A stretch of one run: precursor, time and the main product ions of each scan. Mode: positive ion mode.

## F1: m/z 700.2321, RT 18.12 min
355.0699   999 | 281.0510   491 | 341.0175   412 | 266.9988   271 | 285.0095   260 | 223.0635   228 | 359.0277   205 | 299.0616   190
225.0432   91 | 149.0445   85

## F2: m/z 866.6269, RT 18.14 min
808.6453   999 | 807.5325   207 | 848.6706   105 | 828.5592   50 | 806.6840   43 | 849.4791   35 | 683.3828   32 | 703.4338   30

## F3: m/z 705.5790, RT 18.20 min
184.0882   999 | 185.0268   185 | 686.5710   140 | 687.5638   32

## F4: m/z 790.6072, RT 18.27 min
184.0732   999 | 124.9996   32

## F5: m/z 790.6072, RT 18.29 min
184.0527   999 | 732.6854   160 | 649.5262   113 | 524.3362   85 | 731.5964   85 | 741.2928   60 | 526.5289   51

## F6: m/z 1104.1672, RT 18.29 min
1070.0967   999 | 1054.1783   763 | 965.9601   435 | 1069.4066   319 | 1053.4370   190 | 739.1419   177 | 1040.0219   152 | 952.0076   85
998.1638   80 | 756.9868   77

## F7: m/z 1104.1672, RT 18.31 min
1069.1143   999 | 1053.0295   894 | 964.9963   391 | 737.7230   235 | 1068.4868   207 | 1039.1021   121 | 755.5473   95 | 752.0891   62
951.0010   53 | 981.0086   41

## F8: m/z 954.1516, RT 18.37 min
728.9223   999 | 149.0447   534 | 594.9364   528 | 654.9038   475 | 460.9514   381 | 534.9691   346 | 147.0655   334 | 400.9841   315
742.9738   268 | 221.0842   262

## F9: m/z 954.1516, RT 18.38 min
905.1006   999 | 921.0380   231 | 831.0851   223 | 919.1455   211 | 817.0373   128 | 937.2246   66 | 847.0715   56

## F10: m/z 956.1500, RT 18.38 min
730.9198   999 | 149.0447   581 | 656.9038   435 | 147.0655   394 | 744.9740   331 | 596.9355   323 | 729.9211   281 | 536.9696   225
462.9498   225 | 400.9839   206

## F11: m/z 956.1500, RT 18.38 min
907.1365   999 | 921.1982   255 | 906.4468   238 | 923.1258   223 | 833.1085   218 | 819.0554   151 | 939.1115   94 | 849.0563   63
922.2747   57 | 832.2192   54

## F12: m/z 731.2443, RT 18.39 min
184.0734   999 | 237.0796   431 | 238.0802   145 | 185.0769   87 | 239.0763   38

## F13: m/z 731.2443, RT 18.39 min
681.2567   999 | 682.1879   816 | 184.1037   809 | 237.0941   203 | 712.6331   140 | 185.0681   124 | 238.0732   49

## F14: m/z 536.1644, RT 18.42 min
281.0515   999 | 299.0623   427 | 415.0375   413 | 149.0451   382 | 147.0660   217 | 282.0519   200 | 341.0185   160 | 326.9666   147
221.0849   141 | 416.0379   135

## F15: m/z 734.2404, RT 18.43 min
685.2248   999 | 684.2554   636 | 184.0820   321 | 237.0820   71 | 185.0525   57 | 239.0996   55 | 238.0774   49

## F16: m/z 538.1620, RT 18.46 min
283.0485   999 | 281.0512   883 | 417.0350   602 | 149.0449   549 | 301.0592   437 | 282.0516   432 | 299.0618   380 | 147.0657   353
328.9633   202 | 343.0155   201

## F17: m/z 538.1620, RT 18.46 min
521.0760   999 | 520.1572   509 | 505.0754   422 | 504.0904   184 | 281.0488   122 | 283.0424   116 | 282.0561   95 | 521.7210   31

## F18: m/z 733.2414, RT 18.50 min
184.0732   999 | 237.0791   265 | 238.0798   138 | 239.0757   118 | 185.0766   36

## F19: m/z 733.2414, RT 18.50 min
684.1398   999 | 683.0936   269 | 184.0395   239 | 237.0206   57 | 238.0452   40 | 239.0467   36

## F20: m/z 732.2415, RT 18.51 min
184.0732   999 | 237.0792   980 | 238.0799   295 | 239.0759   246 | 185.0770   69 | 311.0982   50 | 163.0603   37

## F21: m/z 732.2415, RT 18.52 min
683.2115   999 | 682.3401   229 | 184.0569   122 | 237.0772   82 | 238.1075   34

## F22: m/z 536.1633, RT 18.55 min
281.0509   999 | 415.0365   444 | 299.0615   425 | 149.0447   330 | 147.0655   205 | 341.0174   160 | 326.9657   139 | 221.0842   134
344.9763   105 | 223.0636   87

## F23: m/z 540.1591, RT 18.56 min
283.0480   999 | 419.0320   622 | 301.0587   447 | 149.0446   404 | 285.0455   390 | 284.0486   322 | 281.0508   309 | 282.0511   282
151.0413   280 | 147.0655   238

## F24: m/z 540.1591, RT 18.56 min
523.1483   999 | 507.1418   388 | 522.0883   117 | 283.0662   100 | 506.1844   53 | 285.0390   41 | 284.0558   38

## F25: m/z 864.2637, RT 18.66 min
355.0697   999 | 237.0791   629 | 281.0507   397 | 341.0168   387 | 285.0089   290 | 359.0272   283 | 299.0608   214 | 266.9976   207
149.0449   124 | 223.0634   100

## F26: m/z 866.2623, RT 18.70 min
817.0997   999 | 355.0374   475 | 357.0491   349 | 831.1452   329 | 356.0404   264 | 505.0370   130 | 447.0916   107 | 815.8502   101
429.0994   100 | 431.0077   97

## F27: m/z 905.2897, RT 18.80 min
817.0883   999 | 887.7422   461 | 683.0386   374 | 759.6348   219 | 758.5599   172 | 743.1235   167 | 478.3801   102 | 886.9012   96
609.0300   92 | 669.0259   91

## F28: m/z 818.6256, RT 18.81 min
184.0396   999 | 760.5602   322 | 780.5724   200 | 759.5414   122 | 532.4263   31 | 783.5573   30

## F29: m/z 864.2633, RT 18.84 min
355.0692   999 | 237.0789   745 | 341.0178   621 | 281.0507   438 | 266.9986   280 | 285.0099   258 | 359.0282   233 | 299.0606   179
223.0643   141 | 149.0440   113

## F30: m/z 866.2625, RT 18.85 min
817.1592   999 | 355.0792   510 | 357.1047   376 | 356.1107   298 | 831.2238   210 | 816.2458   197 | 505.1013   168 | 429.0724   155
371.1231   117 | 447.0718   114

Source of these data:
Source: Homo sapiens
Sample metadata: extract: modified Folch chloroform/methanol; material: plasma; method: LC-MS positive mode, Orbitrap Velos, CSH column
Study: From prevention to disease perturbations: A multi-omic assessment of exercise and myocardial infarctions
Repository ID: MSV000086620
